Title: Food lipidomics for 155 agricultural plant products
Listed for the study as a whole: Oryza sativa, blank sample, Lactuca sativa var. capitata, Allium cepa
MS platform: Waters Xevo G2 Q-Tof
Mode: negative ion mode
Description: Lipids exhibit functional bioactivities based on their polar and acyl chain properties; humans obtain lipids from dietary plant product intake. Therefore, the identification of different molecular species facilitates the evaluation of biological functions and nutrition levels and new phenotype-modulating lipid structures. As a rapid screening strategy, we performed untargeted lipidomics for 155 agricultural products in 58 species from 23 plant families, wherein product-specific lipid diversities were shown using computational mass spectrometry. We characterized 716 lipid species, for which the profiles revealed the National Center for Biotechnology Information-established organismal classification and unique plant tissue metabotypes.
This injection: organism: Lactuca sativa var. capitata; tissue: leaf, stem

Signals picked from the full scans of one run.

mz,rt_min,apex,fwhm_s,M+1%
189.861,2.62,2.7e2,2,-
219.846,2.63,4.2e2,2,-
132.870,2.63,1.7e2,4,-
672.464,2.64,1.6e2,2,-
143.863,2.64,2.8e2,2,-
189.857,2.65,4.2e2,3,-
142.883,2.65,2.0e2,2,-
851.520,2.65,1.6e2,3,-
141.868,2.66,4.4e2,5,-
164.837,2.66,4.0e2,6,-
322.717,2.66,2.1e2,3,-
425.159,2.67,4.0e2,2,-
148.052,2.67,2.1e2,2,-
110.033,2.67,1.9e2,2,-
221.844,2.68,3.8e2,4,-
123.058,2.68,1.3e2,3,-
762.256,2.69,2.3e2,3,-
255.826,2.69,2.1e2,3,-
440.087,2.69,1.8e2,2,-
130.043,2.69,1.5e2,1,-
671.469,2.70,4.8e2,1,-
197.811,2.70,4.2e2,4,-
967.557,2.70,3.9e2,1,-
968.580,2.70,2.1e2,2,-
132.866,2.70,1.8e2,2,-
997.577,2.71,3.0e2,2,-
186.858,2.71,1.8e2,6,-
1014.564,2.72,2.3e2,2,-
697.459,2.72,1.7e2,2,-
645.417,2.72,1.6e2,3,-
995.563,2.72,1.3e2,1,-
141.870,2.72,1.7e2,1,-
672.481,2.73,1.3e2,3,-
201.803,2.75,1.6e2,2,-
143.865,2.76,3.7e2,2,-
189.860,2.76,3.1e2,7,-
671.462,2.76,2.8e2,2,-
849.519,2.76,4.2e2,1,-
854.521,2.76,1.5e2,1,-
148.051,2.76,1.9e2,2,-
